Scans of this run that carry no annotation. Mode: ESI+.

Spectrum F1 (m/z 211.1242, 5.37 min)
70.0260 27
72.0056 9
86.0614 14
98.0262 61
98.9409 6
114.0601 31
127.0557 9
138.0999 65
139.1051 5
150.0400 7
153.0393 13
154.0486 69
155.0552 11
155.1272 11
166.1003 7
183.1254 23
194.0981 8
211.1239 100

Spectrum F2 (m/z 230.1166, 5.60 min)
86.9391 6
92.9852 18
93.0336 6
98.9422 5
107.0524 7
125.0418 6
130.9727 100
131.9749 11
148.9852 53
149.9886 7
166.9972 26
181.0764 8
223.0294 17
230.1200 16

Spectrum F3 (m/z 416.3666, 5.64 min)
88.0391 4
114.0615 8
132.0735 76
133.0769 6
150.0858 8
311.2822 100
312.2866 33
416.3661 23

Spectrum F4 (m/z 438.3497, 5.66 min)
70.0265 6
114.0595 5
130.9751 3
132.0729 63
133.0777 9
136.0502 4
183.1258 9
211.1256 5
212.1310 4
326.1945 12
395.1552 7
398.2354 10
438.3498 100

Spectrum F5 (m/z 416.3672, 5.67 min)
88.0401 9
114.0609 9
119.0569 3
132.0730 79
133.0767 5
150.0861 8
251.0274 6
311.2817 100
312.2854 25
416.3677 19

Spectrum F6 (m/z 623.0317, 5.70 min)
269.9215 4
289.9302 6
331.9426 11
351.9494 8
353.9449 5
373.9544 4
393.9634 21
395.9594 4
413.9707 13
415.9663 14
455.9819 19
457.9777 5
475.9884 22
477.9857 37
540.0040 100
541.0055 10
558.0142 33
623.0321 90

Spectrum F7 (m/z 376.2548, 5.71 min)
86.0250 21
91.0190 4
117.0387 18
118.0423 6
119.0551 70
120.0583 12
121.0350 6
129.0397 6
130.0474 5
130.9731 7
131.0578 17
145.0744 100
146.0786 11
157.0751 4
159.0916 44
160.0939 4
185.1110 5
376.2567 10

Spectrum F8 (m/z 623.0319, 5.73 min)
289.9299 7
329.9471 4
331.9438 11
333.9385 4
351.9519 7
353.9456 4
393.9632 22
413.9699 15
415.9655 13
455.9808 19
457.9774 6
475.9889 23
477.9836 36
540.0036 100
541.0057 12
558.0151 31
623.0316 98

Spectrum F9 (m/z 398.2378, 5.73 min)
247.1123 2
340.3450 2
398.2378 100

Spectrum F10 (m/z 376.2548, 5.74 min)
86.0246 24
91.0194 6
98.0257 8
116.0318 7
117.0400 32
119.0549 80
120.0607 8
130.9717 5
131.0563 17
132.0630 5
133.0702 7
143.0571 8
145.0743 100
146.0774 17
159.0910 44
160.0944 8
171.0891 6
376.2525 9

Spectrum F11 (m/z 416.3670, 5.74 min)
88.0415 12
114.0605 20
119.0557 3
132.0734 86
133.0756 8
148.9888 3
150.0858 10
154.9180 3
251.0283 3
311.2815 100
312.2848 27
416.3668 25

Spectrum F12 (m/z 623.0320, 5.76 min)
125.9613 5
287.9331 5
289.9285 8
290.9134 5
331.9420 12
351.9510 10
373.9551 4
393.9629 22
413.9701 16
415.9649 14
455.9818 18
457.9770 7
475.9903 23
477.9847 36
540.0042 100
541.0071 11
558.0146 36
623.0322 91

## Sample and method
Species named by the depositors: Skin microbe isolates
Acquired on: impact HD
Study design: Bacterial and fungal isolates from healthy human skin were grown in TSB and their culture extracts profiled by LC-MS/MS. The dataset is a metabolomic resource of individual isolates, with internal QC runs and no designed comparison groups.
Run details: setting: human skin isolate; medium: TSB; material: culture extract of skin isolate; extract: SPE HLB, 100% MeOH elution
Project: Human Skin Microbiome Isolates
